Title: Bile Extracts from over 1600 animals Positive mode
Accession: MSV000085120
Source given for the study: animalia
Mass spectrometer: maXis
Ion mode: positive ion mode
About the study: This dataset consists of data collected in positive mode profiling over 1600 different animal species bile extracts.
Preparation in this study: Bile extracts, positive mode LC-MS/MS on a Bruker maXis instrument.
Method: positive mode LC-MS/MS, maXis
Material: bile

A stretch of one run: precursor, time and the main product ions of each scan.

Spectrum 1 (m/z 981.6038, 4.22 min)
126.0239 | 34; 209.1330 | 23; 227.1448 | 31; 319.2414 | 73; 335.2158 | 28; 337.2502 | 326; 338.2573 | 88; 352.1568 | 24; 412.2212 | 37; 412.2853 | 208; 413.2890 | 61; 428.2701 | 30; 430.2964 | 81; 431.2931 | 22; 448.3072 | 48; 462.2641 | 1000; 463.2713 | 315; 464.2658 | 107; 466.3121 | 40; 480.1668 | 24; 480.2755 | 380; 481.2807 | 84; 482.2788 | 36; 498.2887 | 162; 499.2732 | 25; 499.2982 | 36; 516.2950 | 32; 517.2977 | 24

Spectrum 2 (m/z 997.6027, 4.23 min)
227.1440 | 23; 307.2415 | 25; 319.2375 | 35; 337.2539 | 190; 338.2468 | 37; 410.2622 | 41; 428.2769 | 385; 429.2807 | 118; 446.2875 | 179; 447.2848 | 52; 462.2659 | 1000; 463.2699 | 302; 464.2780 | 109; 465.2919 | 37; 480.2781 | 382; 481.2797 | 145; 482.3011 | 98; 483.3091 | 37; 498.2861 | 169; 499.2889 | 44; 500.3062 | 23; 516.2971 | 79

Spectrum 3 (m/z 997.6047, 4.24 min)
126.0242 | 25; 199.1446 | 26; 214.1055 | 20; 227.1421 | 25; 335.2377 | 21; 337.2508 | 162; 338.2576 | 60; 352.1711 | 20; 410.2714 | 68; 411.2414 | 21; 420.2234 | 20; 428.2782 | 378; 429.1990 | 25; 429.2864 | 85; 446.2883 | 208; 447.2769 | 32; 462.2665 | 1000; 463.2674 | 237; 464.2672 | 155; 465.2685 | 38; 480.2759 | 341; 481.2843 | 102; 482.3073 | 100; 483.3096 | 37; 498.2838 | 236; 499.2856 | 58; 500.2513 | 25; 516.2984 | 80; 538.2797 | 50

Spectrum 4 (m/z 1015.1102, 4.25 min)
337.2574 | 113; 428.2950 | 80; 446.2881 | 118; 447.2927 | 37; 462.0879 | 31; 462.1251 | 36; 462.2659 | 1000; 463.2725 | 329; 464.2456 | 129; 464.2953 | 216; 465.2661 | 43; 480.1228 | 30; 480.1950 | 90; 480.2740 | 792; 481.2779 | 310; 482.2937 | 96; 486.2781 | 46; 498.2030 | 71; 498.2913 | 929; 499.1696 | 31; 499.2867 | 338; 500.2814 | 95; 502.2111 | 30; 502.2667 | 30; 516.3000 | 612; 517.3008 | 222; 518.3140 | 50; 520.2635 | 48; 538.2841 | 473; 539.2874 | 140; 540.2788 | 53; 554.2524 | 98; 979.6182 | 63; 980.5816 | 60; 1001.5917 | 68; 1013.5754 | 54

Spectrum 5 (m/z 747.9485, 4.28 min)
126.0217 | 22; 227.1438 | 23; 317.2260 | 29; 319.2381 | 41; 335.2334 | 132; 336.2399 | 42; 337.2513 | 182; 338.2549 | 51; 353.2489 | 52; 410.2673 | 107; 411.2714 | 36; 428.2770 | 191; 429.2800 | 57; 446.2887 | 318; 447.2935 | 107; 462.2664 | 1000; 463.2684 | 340; 464.2856 | 158; 465.2907 | 32; 480.2769 | 418; 481.2796 | 142; 482.2805 | 39; 498.2838 | 224; 499.2902 | 77; 500.2804 | 23; 516.2990 | 68; 517.2996 | 24

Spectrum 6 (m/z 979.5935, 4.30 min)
319.2408 | 31; 335.2319 | 67; 337.2507 | 189; 338.2516 | 53; 353.2509 | 46; 371.2541 | 29; 410.2676 | 59; 411.2728 | 24; 428.2770 | 106; 429.2817 | 38; 446.2897 | 309; 447.2923 | 87; 462.2654 | 1000; 463.2673 | 267; 464.2982 | 353; 465.2999 | 93; 466.3041 | 24; 480.2785 | 376; 481.2797 | 108; 482.2774 | 27; 498.2893 | 192; 499.2890 | 46; 516.2986 | 59

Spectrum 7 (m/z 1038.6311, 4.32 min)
133.0607 | 82; 319.2414 | 28; 337.2511 | 159; 338.2542 | 34; 452.2787 | 78; 453.2795 | 23; 462.2652 | 113; 463.2696 | 63; 464.2709 | 41; 469.3058 | 567; 470.3086 | 194; 471.3070 | 36; 480.2787 | 65; 481.2845 | 26; 487.3152 | 516; 488.3197 | 198; 489.3254 | 34; 498.2846 | 49; 505.3262 | 424; 506.3289 | 137; 507.3351 | 25; 516.3003 | 21; 523.3372 | 1000; 524.3399 | 315; 525.3460 | 54; 537.3491 | 27; 538.2798 | 35

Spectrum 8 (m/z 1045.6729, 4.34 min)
147.0738 | 88; 319.2446 | 117; 337.2500 | 435; 338.2579 | 147; 452.2846 | 81; 462.2665 | 840; 463.2663 | 284; 464.2515 | 115; 469.3046 | 497; 470.3135 | 233; 480.2751 | 427; 481.2863 | 103; 483.3195 | 637; 484.3266 | 252; 487.3173 | 484; 488.2928 | 135; 498.2816 | 304; 501.3329 | 591; 502.3317 | 186; 505.3193 | 311; 506.3300 | 113; 516.2987 | 189; 519.3422 | 565; 520.2796 | 99; 520.3449 | 244; 523.3403 | 703; 524.3409 | 263; 525.3509 | 96; 537.2753 | 111; 537.3531 | 1000; 538.2966 | 193; 538.3549 | 363; 539.3503 | 93; 545.3171 | 165; 554.2415 | 79; 559.3325 | 226

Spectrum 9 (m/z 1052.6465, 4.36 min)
129.0668 | 65; 147.0775 | 109; 166.0535 | 115; 204.0863 | 292; 205.0890 | 64; 319.2406 | 84; 337.2469 | 275; 462.2690 | 292; 463.2686 | 67; 480.2707 | 164; 481.2768 | 57; 483.3222 | 744; 484.3241 | 305; 485.3200 | 63; 488.2832 | 78; 498.2887 | 175; 499.2947 | 62; 501.3320 | 665; 502.3005 | 249; 502.3340 | 282; 503.3061 | 110; 519.3423 | 616; 520.3083 | 262; 521.2769 | 82; 537.3543 | 1000; 538.2803 | 677; 538.3198 | 383; 538.3515 | 355; 539.2944 | 133; 542.2751 | 74; 542.3098 | 128; 555.2504 | 73; 556.3256 | 231; 557.3367 | 134; 559.3403 | 89; 560.2642 | 60

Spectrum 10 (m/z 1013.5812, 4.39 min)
227.1500 | 23; 309.2599 | 48; 319.2415 | 49; 337.2498 | 201; 338.2547 | 71; 355.2590 | 78; 356.2634 | 25; 373.2786 | 45; 442.2932 | 427; 443.2952 | 161; 460.3044 | 335; 461.3049 | 84; 462.2663 | 860; 463.2721 | 272; 464.2732 | 81; 478.3130 | 198; 479.3215 | 56; 480.2755 | 753; 481.2783 | 235; 482.2762 | 104; 496.3275 | 238; 497.3286 | 101; 498.2869 | 1000; 499.2145 | 22; 499.2899 | 260; 500.2855 | 79; 501.2770 | 33; 502.2503 | 39; 516.3039 | 89; 517.3043 | 25; 518.3125 | 91; 519.3127 | 32; 520.2674 | 128; 521.2720 | 48; 538.2855 | 42; 554.2435 | 38

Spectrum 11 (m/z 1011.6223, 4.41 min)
106.0502 | 31; 309.2568 | 48; 319.2434 | 52; 337.2518 | 361; 338.2536 | 83; 355.2621 | 76; 356.2682 | 38; 373.2731 | 51; 442.2954 | 1000; 443.2952 | 303; 444.3056 | 38; 460.3033 | 771; 461.3078 | 199; 462.2671 | 780; 463.2030 | 28; 463.2696 | 223; 464.2750 | 70; 478.3164 | 542; 479.3184 | 139; 480.2767 | 848; 481.2820 | 215; 482.2702 | 43; 496.3246 | 504; 497.3281 | 198; 498.2869 | 971; 499.2906 | 263; 500.2843 | 58; 502.2597 | 30; 516.2429 | 28; 516.3001 | 130; 517.3068 | 47; 518.3058 | 360; 519.3073 | 83; 520.2686 | 184; 521.2697 | 51; 538.2861 | 33

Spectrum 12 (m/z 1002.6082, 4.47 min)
339.2665 | 25; 464.2812 | 1000; 465.2845 | 338; 466.2830 | 98; 482.2911 | 152; 483.2946 | 48; 500.3021 | 35

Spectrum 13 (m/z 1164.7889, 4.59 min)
412.2838 | 170; 413.2869 | 44; 430.2937 | 322; 431.2972 | 86; 448.3043 | 280; 449.3063 | 92; 466.3152 | 1000; 467.3184 | 295; 468.3221 | 58; 931.6288 | 375; 932.6318 | 221; 933.6372 | 69

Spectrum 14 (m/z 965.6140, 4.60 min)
319.2418 | 36; 337.2508 | 177; 338.2546 | 48; 412.2830 | 1000; 413.2864 | 289; 414.2893 | 43; 430.2934 | 694; 431.2964 | 199; 432.3019 | 31; 448.3037 | 261; 449.3075 | 76; 464.2813 | 184; 465.2847 | 52; 466.3140 | 317; 467.3177 | 82; 482.2911 | 27

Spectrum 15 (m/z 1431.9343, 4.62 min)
412.2827 | 133; 413.2875 | 33; 430.2925 | 272; 431.2990 | 106; 448.3058 | 295; 449.3089 | 87; 464.2823 | 78; 465.2875 | 24; 466.3153 | 1000; 467.3182 | 315; 468.3224 | 73; 482.2914 | 63; 500.2980 | 41; 931.6270 | 100; 932.6380 | 52; 965.4349 | 23; 965.6138 | 332; 966.6200 | 184; 967.5494 | 24; 967.6201 | 84

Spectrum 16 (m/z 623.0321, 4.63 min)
269.9371 | 43; 287.9472 | 54; 289.9429 | 68; 290.9256 | 50; 291.9412 | 50; 309.9503 | 37; 331.9559 | 116; 333.9445 | 37; 351.9586 | 99; 353.9529 | 51; 373.9650 | 50; 393.9697 | 226; 413.9768 | 141; 414.2957 | 46; 415.9738 | 147; 455.9856 | 195; 457.9828 | 70; 475.9911 | 226; 477.9879 | 400; 478.9913 | 53; 540.0064 | 961; 541.0082 | 109; 558.0167 | 311; 559.0166 | 47; 623.0333 | 1000

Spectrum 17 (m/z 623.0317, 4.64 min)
245.9378 | 35; 269.9375 | 39; 287.9479 | 48; 289.9431 | 71; 290.9299 | 55; 291.9407 | 38; 329.9586 | 41; 331.9535 | 111; 333.9504 | 47; 351.9547 | 77; 353.9543 | 63; 373.9649 | 46; 393.9690 | 212; 395.9608 | 38; 413.9776 | 128; 415.9705 | 120; 455.9871 | 218; 457.9861 | 81; 475.9952 | 232; 477.9888 | 378; 478.9884 | 50; 540.0052 | 1000; 541.0104 | 132; 558.0166 | 336; 559.0229 | 48; 623.0317 | 912

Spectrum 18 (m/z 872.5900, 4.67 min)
158.0822 | 23; 209.1318 | 22; 227.1440 | 28; 319.2393 | 50; 337.2533 | 219; 338.2563 | 73; 412.2834 | 1000; 413.2870 | 268; 414.2878 | 44; 430.2928 | 419; 431.2976 | 134; 432.2962 | 20; 448.3044 | 119; 449.3081 | 44; 466.3129 | 111; 467.3186 | 32

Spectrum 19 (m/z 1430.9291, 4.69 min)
412.2826 | 123; 413.2833 | 33; 430.2940 | 284; 431.2980 | 88; 448.3053 | 307; 449.3084 | 80; 464.2814 | 118; 465.2851 | 30; 466.3143 | 1000; 467.3181 | 287; 468.3230 | 57; 482.2911 | 93; 483.2936 | 38; 500.3043 | 340; 501.3083 | 85; 502.3036 | 28; 931.6318 | 122; 932.6332 | 60; 933.6400 | 29; 965.6179 | 474; 966.6159 | 268; 967.6127 | 86; 968.6212 | 32

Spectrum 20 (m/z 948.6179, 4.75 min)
337.2474 | 33; 339.2644 | 49; 412.2824 | 198; 413.2881 | 53; 414.2984 | 88; 430.2930 | 169; 431.2936 | 47; 432.3061 | 38; 448.3038 | 88; 449.3073 | 26; 464.2810 | 1000; 465.2863 | 296; 466.3055 | 164; 467.3133 | 44; 482.2909 | 134; 483.2955 | 38; 488.2990 | 45; 500.3030 | 95; 501.3062 | 25

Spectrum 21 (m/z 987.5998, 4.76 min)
337.2479 | 100; 338.2556 | 45; 339.2680 | 64; 397.2669 | 61; 412.2829 | 322; 413.2808 | 105; 414.2967 | 75; 426.2911 | 46; 430.2939 | 235; 431.2950 | 93; 448.2978 | 90; 449.2995 | 38; 464.2805 | 436; 465.2868 | 199; 466.2894 | 127; 470.3036 | 39; 482.2929 | 48; 485.3376 | 122; 486.2674 | 111; 486.3264 | 39; 487.2703 | 50; 488.2982 | 1000; 489.2992 | 244; 490.3044 | 83; 500.3021 | 51; 501.2987 | 40; 503.3442 | 250; 504.2759 | 317; 505.2876 | 76; 508.3047 | 59; 521.3491 | 41; 522.2869 | 712; 523.2853 | 185; 524.2843 | 75; 526.3231 | 41; 538.2546 | 57

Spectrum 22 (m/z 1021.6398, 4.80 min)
267.2125 | 40; 349.2876 | 35; 377.2844 | 73; 378.2876 | 22; 412.2822 | 49; 430.2950 | 33; 464.2831 | 26; 502.2979 | 1000; 503.3008 | 354; 504.2972 | 91; 520.3091 | 346; 521.3137 | 122; 522.3120 | 43; 538.3179 | 387; 539.3237 | 133; 540.3206 | 31; 556.3292 | 267; 557.3351 | 86; 558.3301 | 23; 578.3121 | 43

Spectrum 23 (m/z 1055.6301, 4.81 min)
267.2093 | 39; 349.2894 | 26; 377.2815 | 77; 378.2821 | 23; 412.2734 | 32; 413.2883 | 25; 430.2971 | 34; 448.3017 | 61; 464.2835 | 87; 465.2886 | 24; 502.2975 | 1000; 503.3018 | 379; 504.3097 | 245; 505.3046 | 54; 520.3075 | 380; 521.3121 | 148; 522.3220 | 127; 523.3076 | 34; 538.3190 | 447; 539.3220 | 135; 540.3248 | 75; 541.3345 | 36; 556.3287 | 323; 557.3278 | 104; 558.3342 | 50; 578.3115 | 70; 594.2798 | 53; 610.2500 | 26

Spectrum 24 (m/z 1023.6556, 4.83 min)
337.2515 | 34; 379.2987 | 50; 412.2833 | 192; 413.2878 | 61; 430.2928 | 127; 431.2983 | 42; 448.3026 | 54; 466.3130 | 63; 502.2970 | 76; 503.3005 | 31; 504.3123 | 1000; 505.3166 | 329; 506.3159 | 98; 520.3133 | 31; 522.3226 | 532; 523.3272 | 168; 524.3254 | 47; 540.3326 | 193; 541.3379 | 58; 558.3455 | 68; 559.3501 | 22; 580.3277 | 21

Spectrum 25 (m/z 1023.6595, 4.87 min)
337.2502 | 43; 379.2976 | 56; 412.2836 | 176; 413.2845 | 52; 430.2939 | 133; 431.2960 | 31; 448.3044 | 55; 466.3188 | 57; 502.2984 | 217; 503.3005 | 65; 504.3126 | 1000; 505.3156 | 333; 506.3130 | 80; 520.3079 | 80; 521.3120 | 29; 522.3235 | 514; 523.3287 | 188; 524.3281 | 50; 538.3196 | 27; 540.3345 | 168; 541.3373 | 48; 558.3449 | 65; 559.3517 | 23

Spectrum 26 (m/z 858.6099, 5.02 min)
158.0824 | 21; 201.1599 | 25; 215.1815 | 23; 252.1529 | 21; 321.2545 | 30; 339.2677 | 80; 414.2021 | 29; 414.2981 | 1000; 415.3016 | 311; 416.3066 | 47; 432.3100 | 247; 433.3094 | 59; 450.3254 | 34

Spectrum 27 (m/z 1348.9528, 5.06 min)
414.2979 | 647; 415.3017 | 199; 416.3049 | 30; 432.3086 | 1000; 433.3120 | 288; 434.3152 | 49; 450.3192 | 674; 451.3226 | 188; 452.3276 | 31; 899.6337 | 190; 900.6378 | 113; 901.6413 | 35

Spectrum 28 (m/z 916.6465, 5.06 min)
158.0806 | 27; 201.1630 | 23; 321.2560 | 26; 337.2507 | 87; 338.2537 | 23; 339.2651 | 71; 412.2831 | 373; 413.2924 | 148; 414.2981 | 1000; 415.3008 | 268; 416.3073 | 38; 430.2928 | 212; 431.2993 | 93; 432.3086 | 316; 433.3106 | 81; 448.3035 | 57; 449.3061 | 20; 450.3183 | 55; 466.3123 | 57; 472.3021 | 145

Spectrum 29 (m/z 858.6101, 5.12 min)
321.2569 | 28; 339.2665 | 85; 340.2726 | 23; 414.2979 | 1000; 415.3019 | 277; 416.3045 | 44; 432.3094 | 193; 433.3130 | 64; 450.3197 | 115; 451.3240 | 36

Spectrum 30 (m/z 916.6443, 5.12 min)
337.2521 | 68; 339.2661 | 59; 412.2825 | 309; 413.2859 | 99; 414.2974 | 848; 415.3020 | 232; 416.3038 | 33; 428.3133 | 25; 430.2926 | 187; 431.2971 | 59; 432.3082 | 253; 433.3104 | 72; 448.3041 | 59; 450.3192 | 215; 451.3206 | 74; 466.3138 | 55; 467.3187 | 21; 472.3018 | 1000; 473.3042 | 22; 488.2663 | 37; 506.2753 | 27

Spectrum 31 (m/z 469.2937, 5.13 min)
147.1162 | 40; 158.0804 | 92; 159.1163 | 49; 161.1300 | 54; 198.1113 | 39; 199.1468 | 68; 201.1653 | 88; 203.1385 | 37; 209.1325 | 67; 211.1461 | 37; 213.1622 | 117; 215.1790 | 113; 225.1630 | 39; 227.1431 | 79; 227.1801 | 79; 229.1592 | 49; 239.1784 | 41; 243.1744 | 42; 264.1536 | 38; 304.1901 | 55; 319.2392 | 113; 320.2422 | 76; 321.2532 | 123; 322.2572 | 53; 337.2520 | 274; 338.2545 | 131; 339.2645 | 287; 340.2701 | 84; 397.2716 | 181; 412.2830 | 377; 413.2823 | 203; 414.2976 | 1000; 415.3029 | 291; 416.3037 | 57; 432.3054 | 44; 454.2920 | 251

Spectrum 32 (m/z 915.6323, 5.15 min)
158.0851 | 21; 209.1351 | 22; 319.2420 | 36; 321.2562 | 33; 337.2509 | 171; 338.2553 | 51; 339.2685 | 72; 340.2711 | 31; 412.2833 | 752; 413.2877 | 204; 414.2982 | 1000; 415.3030 | 279; 416.3055 | 41; 428.3160 | 190; 429.3207 | 41; 430.2935 | 387; 431.3005 | 115; 432.3069 | 235; 433.3119 | 65; 446.3226 | 41; 448.3045 | 117; 449.3051 | 39; 450.3208 | 128; 451.3147 | 36; 452.3161 | 74; 453.3166 | 25; 466.3130 | 109; 467.3103 | 36; 470.3222 | 67; 471.3296 | 22; 472.2997 | 29; 488.3383 | 48; 503.2886 | 22; 506.3467 | 23; 528.3298 | 47

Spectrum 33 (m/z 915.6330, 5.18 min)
158.0801 | 37; 189.1681 | 21; 215.1778 | 29; 227.1407 | 23; 319.2352 | 50; 320.2404 | 20; 337.2539 | 282; 338.2538 | 60; 339.2656 | 61; 340.2787 | 21; 355.2621 | 42; 356.2611 | 22; 356.2920 | 23; 412.2820 | 1000; 413.2867 | 313; 414.2990 | 687; 415.2218 | 21; 415.3042 | 217; 416.3037 | 34; 428.3170 | 71; 429.3203 | 27; 430.2938 | 600; 431.2980 | 126; 432.3063 | 222; 433.3125 | 41; 448.3045 | 139; 449.2984 | 53; 450.3182 | 96; 451.3259 | 27; 452.3206 | 21; 453.3063 | 20; 466.3135 | 158; 467.2626 | 30; 467.3184 | 37; 470.3212 | 35; 472.2992 | 48

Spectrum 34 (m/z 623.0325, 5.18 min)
138.0540 | 92; 144.0669 | 34; 168.0670 | 61; 186.0756 | 84; 204.0853 | 118; 269.9380 | 64; 287.9500 | 46; 289.9414 | 67; 290.9230 | 47; 291.9377 | 42; 311.9472 | 39; 329.9538 | 33; 331.9524 | 123; 349.9657 | 39; 351.9572 | 104; 353.9546 | 58; 373.9654 | 36; 391.9698 | 41; 393.9698 | 187; 394.9694 | 37; 395.9624 | 41; 413.9763 | 169; 415.9745 | 134; 455.9861 | 187; 457.9853 | 71; 475.9928 | 211; 477.9882 | 384; 478.9736 | 42; 540.0054 | 1000; 541.0084 | 131; 558.0159 | 304; 559.0187 | 51; 623.0323 | 913

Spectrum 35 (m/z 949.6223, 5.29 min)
227.1452 | 27; 319.2390 | 46; 337.2497 | 241; 338.2546 | 72; 341.2822 | 26; 412.2827 | 1000; 413.2872 | 362; 414.2940 | 95; 428.3134 | 54; 430.2945 | 624; 431.2981 | 178; 432.3029 | 36; 448.3021 | 189; 449.2994 | 43; 464.2791 | 39; 466.3006 | 500; 467.3044 | 126; 468.2960 | 28; 484.2919 | 23; 488.2992 | 35

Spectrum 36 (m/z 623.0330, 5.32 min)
125.9912 | 35; 274.9322 | 34; 287.9458 | 36; 289.9431 | 63; 290.9252 | 47; 291.9370 | 37; 311.9483 | 34; 331.9534 | 101; 333.9514 | 44; 349.9673 | 40; 351.9570 | 102; 353.9552 | 36; 373.9660 | 48; 393.9701 | 241; 395.9644 | 48; 413.9760 | 127; 415.9743 | 176; 416.9551 | 38; 455.9875 | 201; 457.9825 | 87; 475.9952 | 237; 477.9895 | 372; 478.9863 | 62; 540.0062 | 964; 541.0098 | 122; 558.0173 | 324; 559.0236 | 39; 623.0316 | 1000

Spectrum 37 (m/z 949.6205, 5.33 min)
184.0732 | 28; 302.1751 | 21; 319.2405 | 45; 337.2508 | 237; 338.2530 | 54; 341.2817 | 27; 396.3165 | 22; 412.2832 | 1000; 413.2154 | 26; 413.2876 | 308; 414.3003 | 141; 415.3036 | 58; 427.3166 | 44; 430.2156 | 44; 430.2941 | 582; 431.2984 | 148; 432.3111 | 55; 441.2966 | 26; 445.2920 | 40; 446.2833 | 21; 448.3076 | 183; 449.3083 | 59; 450.3080 | 31; 459.3109 | 22; 464.2799 | 42; 466.2159 | 38; 466.3035 | 419; 467.3088 | 112; 468.3099 | 44; 472.2957 | 23; 488.2899 | 56; 503.3226 | 33; 517.3256 | 24

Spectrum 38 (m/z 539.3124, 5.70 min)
95.0850 | 20; 104.1076 | 59; 123.1155 | 26; 146.9809 | 1000; 147.9995 | 25; 164.9921 | 55; 184.0733 | 227; 189.1626 | 29; 240.0973 | 98; 263.2393 | 29; 337.2728 | 847; 338.2701 | 48; 359.2559 | 97; 413.2650 | 21; 473.2007 | 27; 481.2175 | 22; 483.2465 | 926; 484.2472 | 100; 502.2716 | 24

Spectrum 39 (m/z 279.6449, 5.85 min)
95.0866 | 176; 104.1049 | 263; 105.1128 | 40; 106.1132 | 40; 112.9887 | 173; 119.0861 | 51; 124.9969 | 100; 131.0033 | 72; 135.1194 | 41; 149.0102 | 226; 163.0136 | 119; 165.0339 | 70; 167.0254 | 78; 168.0278 | 46; 172.9503 | 89; 180.9554 | 59; 181.0253 | 106; 184.0739 | 1000; 185.0794 | 99; 190.9628 | 128; 198.9703 | 57; 210.9718 | 88; 216.9774 | 313; 219.1647 | 47; 224.1050 | 79; 228.9768 | 236; 233.1385 | 62; 240.0974 | 148; 244.0217 | 83; 246.9728 | 53; 254.9914 | 75; 257.1193 | 43; 258.0222 | 83; 258.0409 | 68; 273.0045 | 48

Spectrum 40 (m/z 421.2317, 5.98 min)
119.0856 | 39; 120.9641 | 47; 124.9923 | 61; 131.0824 | 54; 137.0489 | 48; 137.1291 | 54; 141.0884 | 54; 146.9429 | 49; 146.9799 | 558; 149.0570 | 42; 159.1199 | 54; 164.9813 | 75; 167.0242 | 45; 175.0653 | 45; 184.0746 | 312; 185.0788 | 65; 189.1301 | 53; 203.0516 | 140; 204.0569 | 61; 221.0536 | 534; 222.0565 | 191; 225.1558 | 40; 235.0986 | 40; 255.1797 | 45; 265.1145 | 39; 280.2308 | 38; 286.2216 | 38; 321.0866 | 70; 321.1423 | 771; 323.1292 | 62; 331.1426 | 38; 340.2019 | 47; 351.2820 | 39; 419.2518 | 47; 421.2325 | 1000
